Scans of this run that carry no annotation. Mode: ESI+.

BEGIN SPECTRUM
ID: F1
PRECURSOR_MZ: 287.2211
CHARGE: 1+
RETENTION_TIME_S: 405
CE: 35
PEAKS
87.119 (5)
110.027 (4)
113.137 (9)
118.133 (4)
122.159 (5)
125.048 (11)
162.972 (4)
186.861 (5)
199.959 (4)
202.998 (5)
210.121 (6)
218.142 (6)
224.858 (10)
229.110 (17)
230.063 (6)
241.243 (5)
241.965 (22)
243.034 (5)
246.937 (91)
252.893 (32)
257.161 (7)
260.124 (26)
270.066 (100)
271.057 (48)
276.183 (7)
280.799 (12)
END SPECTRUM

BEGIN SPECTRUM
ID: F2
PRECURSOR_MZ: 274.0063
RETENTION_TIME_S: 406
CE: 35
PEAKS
79.948 (15)
123.114 (37)
128.961 (11)
130.050 (13)
148.130 (9)
161.061 (9)
163.073 (28)
173.143 (11)
175.032 (12)
176.851 (7)
178.105 (8)
182.986 (26)
189.215 (5)
198.146 (8)
200.026 (11)
203.234 (18)
210.167 (8)
211.961 (19)
214.113 (8)
215.107 (34)
217.150 (30)
218.071 (14)
221.216 (6)
228.264 (41)
229.123 (33)
229.906 (25)
233.046 (69)
238.242 (26)
241.128 (11)
246.237 (43)
246.855 (28)
255.193 (80)
256.167 (100)
257.056 (38)
258.324 (8)
END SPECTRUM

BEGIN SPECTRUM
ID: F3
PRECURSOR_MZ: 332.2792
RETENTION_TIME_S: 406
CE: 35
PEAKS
198.132 (4)
201.880 (5)
222.987 (4)
242.913 (5)
260.287 (16)
269.003 (6)
286.104 (10)
286.895 (19)
288.908 (5)
290.821 (17)
291.849 (5)
294.194 (7)
296.197 (6)
314.015 (100)
314.991 (12)
END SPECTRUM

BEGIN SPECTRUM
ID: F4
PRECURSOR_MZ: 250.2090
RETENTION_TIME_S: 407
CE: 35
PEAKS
101.987 (7)
114.864 (21)
115.923 (20)
116.956 (17)
117.971 (11)
136.018 (28)
158.997 (4)
173.104 (47)
174.024 (100)
174.804 (6)
177.971 (4)
180.160 (8)
192.202 (5)
204.141 (39)
206.996 (16)
208.916 (70)
214.059 (8)
222.019 (15)
226.793 (11)
232.127 (55)
232.895 (12)
END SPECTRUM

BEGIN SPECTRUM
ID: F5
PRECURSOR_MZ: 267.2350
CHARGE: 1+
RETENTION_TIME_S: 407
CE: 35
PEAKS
81.086 (5)
94.866 (8)
107.033 (4)
108.997 (17)
120.915 (10)
122.956 (13)
124.926 (4)
151.034 (12)
152.996 (5)
165.870 (4)
168.799 (19)
182.861 (5)
202.958 (5)
207.090 (9)
208.142 (9)
211.040 (16)
213.114 (11)
220.991 (19)
223.027 (4)
225.219 (12)
226.015 (41)
226.923 (6)
231.030 (10)
236.991 (7)
239.123 (18)
249.076 (100)
250.120 (33)
251.145 (14)
265.052 (6)
END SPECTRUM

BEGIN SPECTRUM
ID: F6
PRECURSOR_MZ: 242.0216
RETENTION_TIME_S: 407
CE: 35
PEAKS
84.968 (6)
109.096 (9)
122.118 (5)
123.097 (9)
131.974 (7)
136.048 (6)
146.075 (6)
149.948 (10)
151.065 (6)
156.837 (7)
164.909 (5)
181.990 (43)
184.174 (5)
195.014 (5)
196.070 (51)
197.244 (13)
200.997 (100)
205.158 (11)
213.984 (21)
218.227 (7)
218.969 (36)
220.912 (10)
223.195 (53)
224.063 (83)
225.002 (29)
END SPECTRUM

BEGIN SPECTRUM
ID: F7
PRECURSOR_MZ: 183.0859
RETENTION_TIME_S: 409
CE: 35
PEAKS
141.828 (100)
147.047 (24)
164.954 (42)
END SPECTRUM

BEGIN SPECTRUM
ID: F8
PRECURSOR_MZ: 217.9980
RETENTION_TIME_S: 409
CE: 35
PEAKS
98.046 (5)
111.092 (4)
111.912 (5)
155.117 (7)
156.193 (6)
157.105 (4)
161.195 (7)
171.000 (12)
172.002 (57)
172.911 (13)
173.975 (26)
175.026 (5)
176.797 (100)
189.165 (9)
190.039 (17)
194.827 (12)
199.223 (26)
200.044 (77)
201.102 (12)
202.055 (51)
203.053 (20)
END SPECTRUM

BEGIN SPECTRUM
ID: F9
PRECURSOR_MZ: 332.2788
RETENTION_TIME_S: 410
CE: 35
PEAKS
176.138 (5)
198.029 (5)
204.044 (5)
215.997 (5)
255.793 (17)
269.058 (20)
272.177 (9)
273.177 (10)
282.793 (5)
283.830 (6)
285.830 (12)
289.114 (7)
291.281 (12)
291.941 (7)
296.269 (5)
304.091 (13)
313.844 (100)
314.826 (13)
END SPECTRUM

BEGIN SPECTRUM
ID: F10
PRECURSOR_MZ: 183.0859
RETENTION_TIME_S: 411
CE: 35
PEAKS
128.996 (4)
141.866 (100)
147.054 (22)
164.943 (38)
END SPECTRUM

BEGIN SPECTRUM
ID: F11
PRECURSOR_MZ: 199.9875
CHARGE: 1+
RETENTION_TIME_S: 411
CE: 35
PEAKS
158.970 (100)
181.950 (5)
END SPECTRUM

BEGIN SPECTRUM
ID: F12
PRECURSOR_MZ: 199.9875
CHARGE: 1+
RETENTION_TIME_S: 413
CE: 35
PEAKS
158.875 (100)
182.042 (5)
END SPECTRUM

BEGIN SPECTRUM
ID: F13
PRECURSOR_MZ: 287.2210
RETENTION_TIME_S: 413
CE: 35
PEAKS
110.988 (8)
124.904 (15)
146.826 (4)
159.121 (6)
175.004 (16)
187.106 (9)
188.970 (10)
199.207 (7)
202.990 (100)
222.905 (12)
225.046 (22)
226.988 (6)
241.056 (8)
243.099 (9)
256.723 (4)
259.272 (13)
269.264 (38)
END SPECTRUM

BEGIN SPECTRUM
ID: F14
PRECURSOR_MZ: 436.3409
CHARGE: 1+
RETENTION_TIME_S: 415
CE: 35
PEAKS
148.932 (5)
390.327 (10)
391.016 (100)
END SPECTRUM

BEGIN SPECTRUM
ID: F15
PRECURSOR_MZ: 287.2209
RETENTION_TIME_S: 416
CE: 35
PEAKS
161.166 (5)
174.974 (25)
198.822 (17)
201.094 (12)
202.218 (9)
203.024 (100)
207.154 (5)
215.071 (14)
218.231 (6)
224.892 (32)
227.134 (6)
228.002 (9)
229.185 (5)
231.146 (6)
241.081 (7)
243.097 (15)
245.813 (30)
269.154 (55)
269.862 (11)
END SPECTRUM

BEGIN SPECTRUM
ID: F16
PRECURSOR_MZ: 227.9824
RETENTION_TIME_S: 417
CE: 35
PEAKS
186.907 (100)
209.029 (4)
210.068 (5)
END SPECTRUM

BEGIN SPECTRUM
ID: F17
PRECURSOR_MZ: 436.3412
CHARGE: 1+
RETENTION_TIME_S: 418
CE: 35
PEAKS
390.944 (100)
END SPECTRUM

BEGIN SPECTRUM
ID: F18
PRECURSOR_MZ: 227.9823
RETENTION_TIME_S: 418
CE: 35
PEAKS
186.971 (100)
209.057 (5)
210.010 (5)
END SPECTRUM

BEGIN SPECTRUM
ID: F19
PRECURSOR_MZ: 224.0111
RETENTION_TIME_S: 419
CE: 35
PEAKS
177.913 (10)
182.857 (100)
206.106 (7)
207.047 (34)
208.058 (10)
END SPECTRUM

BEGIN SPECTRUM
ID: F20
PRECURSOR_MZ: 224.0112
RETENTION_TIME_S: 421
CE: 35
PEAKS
177.971 (10)
182.822 (100)
206.107 (10)
207.179 (32)
208.050 (9)
END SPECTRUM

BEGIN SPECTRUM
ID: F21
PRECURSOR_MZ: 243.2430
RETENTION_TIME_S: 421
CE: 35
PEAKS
129.115 (4)
130.963 (14)
148.974 (4)
169.201 (7)
183.072 (29)
197.064 (21)
198.144 (100)
199.071 (4)
200.142 (4)
202.016 (64)
207.042 (7)
215.049 (38)
222.090 (6)
225.093 (100)
227.140 (10)
233.938 (6)
END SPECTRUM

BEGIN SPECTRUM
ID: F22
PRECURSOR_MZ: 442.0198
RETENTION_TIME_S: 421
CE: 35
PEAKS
132.983 (24)
271.029 (36)
344.027 (36)
364.808 (16)
369.455 (34)
387.680 (43)
395.803 (18)
424.047 (100)
426.476 (15)
END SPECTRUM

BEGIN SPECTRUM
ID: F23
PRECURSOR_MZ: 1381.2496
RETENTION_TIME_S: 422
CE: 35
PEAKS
1243.871 (100)
END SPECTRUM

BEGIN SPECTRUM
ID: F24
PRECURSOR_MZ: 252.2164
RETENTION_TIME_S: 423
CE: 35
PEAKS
151.033 (9)
206.951 (100)
210.958 (17)
234.011 (21)
235.039 (8)
END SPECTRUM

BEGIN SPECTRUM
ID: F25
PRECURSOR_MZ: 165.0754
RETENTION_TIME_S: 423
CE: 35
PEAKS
68.997 (16)
110.882 (5)
128.910 (28)
146.947 (100)
END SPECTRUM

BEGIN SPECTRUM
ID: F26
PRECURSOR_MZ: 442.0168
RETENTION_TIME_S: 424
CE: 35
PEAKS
151.185 (20)
225.183 (58)
283.352 (14)
295.819 (17)
315.182 (13)
341.729 (26)
347.891 (19)
351.111 (25)
382.908 (44)
394.826 (11)
397.240 (12)
398.431 (31)
399.280 (22)
400.387 (48)
401.361 (100)
409.027 (25)
416.372 (11)
423.283 (16)
END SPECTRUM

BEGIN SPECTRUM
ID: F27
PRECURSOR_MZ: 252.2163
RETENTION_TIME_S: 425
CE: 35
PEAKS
151.033 (8)
207.112 (100)
210.052 (5)
210.918 (15)
216.192 (6)
224.115 (6)
229.007 (8)
233.975 (20)
END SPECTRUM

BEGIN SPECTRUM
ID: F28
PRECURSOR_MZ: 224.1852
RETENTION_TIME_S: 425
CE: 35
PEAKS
177.943 (5)
182.951 (100)
206.159 (14)
207.070 (68)
208.096 (8)
END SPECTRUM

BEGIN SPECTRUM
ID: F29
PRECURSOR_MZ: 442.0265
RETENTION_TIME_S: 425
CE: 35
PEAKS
237.262 (10)
274.275 (13)
307.281 (14)
308.053 (13)
338.181 (28)
368.836 (35)
395.732 (10)
397.913 (11)
401.325 (10)
418.931 (19)
423.352 (95)
424.434 (100)
425.270 (21)
END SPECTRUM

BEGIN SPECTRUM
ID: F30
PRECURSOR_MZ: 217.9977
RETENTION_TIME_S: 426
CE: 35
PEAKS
154.938 (4)
158.036 (6)
161.003 (8)
170.971 (6)
172.010 (56)
173.043 (15)
173.866 (15)
175.084 (7)
176.895 (74)
185.918 (7)
187.100 (9)
189.088 (7)
189.974 (18)
194.979 (11)
199.993 (100)
200.992 (15)
201.935 (51)
202.855 (21)
206.112 (8)
END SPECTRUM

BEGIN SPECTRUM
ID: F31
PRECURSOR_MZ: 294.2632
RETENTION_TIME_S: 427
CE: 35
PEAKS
248.960 (100)
276.054 (6)
END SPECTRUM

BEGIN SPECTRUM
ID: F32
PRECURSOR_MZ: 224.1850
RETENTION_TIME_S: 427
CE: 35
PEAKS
164.107 (4)
178.090 (6)
182.903 (100)
200.835 (6)
206.114 (11)
207.115 (66)
208.108 (11)
END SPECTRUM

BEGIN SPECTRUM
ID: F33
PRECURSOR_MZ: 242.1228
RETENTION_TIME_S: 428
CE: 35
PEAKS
134.965 (5)
154.075 (6)
164.151 (4)
176.169 (4)
182.042 (32)
183.047 (6)
195.898 (6)
197.120 (5)
201.052 (100)
209.963 (6)
214.247 (16)
219.040 (11)
224.024 (51)
224.995 (18)
END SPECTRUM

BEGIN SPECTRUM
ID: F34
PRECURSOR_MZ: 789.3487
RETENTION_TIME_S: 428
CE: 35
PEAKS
709.577 (62)
723.662 (74)
738.081 (93)
771.915 (100)
END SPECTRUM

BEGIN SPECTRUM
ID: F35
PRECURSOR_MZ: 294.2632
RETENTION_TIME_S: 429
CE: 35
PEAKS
249.094 (100)
276.087 (4)
END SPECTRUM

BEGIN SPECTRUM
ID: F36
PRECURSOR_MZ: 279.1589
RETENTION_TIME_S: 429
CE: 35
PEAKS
122.893 (5)
138.837 (5)
148.940 (43)
166.972 (14)
201.226 (6)
204.069 (5)
204.868 (100)
221.124 (10)
222.933 (5)
233.020 (9)
237.900 (15)
243.293 (5)
251.191 (17)
261.126 (27)
270.080 (5)
END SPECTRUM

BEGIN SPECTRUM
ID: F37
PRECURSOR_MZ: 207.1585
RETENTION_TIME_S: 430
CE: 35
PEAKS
123.048 (4)
128.967 (17)
133.053 (55)
145.018 (40)
146.902 (19)
151.052 (100)
161.034 (7)
176.980 (4)
188.994 (90)
END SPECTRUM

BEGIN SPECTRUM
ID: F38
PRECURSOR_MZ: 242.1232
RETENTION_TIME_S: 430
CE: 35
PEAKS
87.090 (4)
144.131 (5)
153.080 (5)
182.011 (24)
183.158 (10)
195.982 (14)
199.976 (14)
200.991 (100)
213.865 (5)
218.857 (4)
224.127 (30)
225.167 (7)
END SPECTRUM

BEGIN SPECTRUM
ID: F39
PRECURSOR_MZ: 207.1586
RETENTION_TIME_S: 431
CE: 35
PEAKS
68.912 (4)
89.010 (24)
128.930 (14)
132.967 (52)
145.043 (28)
146.852 (11)
150.962 (100)
161.026 (6)
176.112 (5)
179.077 (6)
188.969 (61)
END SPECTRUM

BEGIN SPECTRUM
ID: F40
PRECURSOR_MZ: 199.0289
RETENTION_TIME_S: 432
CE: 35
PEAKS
64.919 (5)
66.908 (21)
68.998 (49)
69.925 (6)
71.081 (8)
71.969 (16)
74.055 (6)
78.965 (25)
80.964 (55)
82.024 (6)
82.939 (84)
83.886 (5)
85.964 (16)
92.995 (34)
94.941 (38)
96.994 (100)
98.008 (10)
100.008 (28)
106.991 (56)
109.012 (17)
109.917 (6)
111.061 (40)
113.978 (30)
121.037 (54)
124.089 (11)
125.070 (19)
128.012 (25)
135.067 (12)
138.869 (19)
142.033 (8)
154.987 (12)
156.161 (7)
158.000 (52)
163.103 (19)
179.956 (10)
181.007 (41)
END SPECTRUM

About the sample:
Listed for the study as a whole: Petroselinum crispum, blank sample
Instrument: LTQ-FT (Thermo Fisher Scientific)
This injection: treatment: greenhouse grown, 34S labeled; cultivar: Paramount; tissue: shoot; organism: Petroselinum crispum
Study: LC-MS analysis of parsley
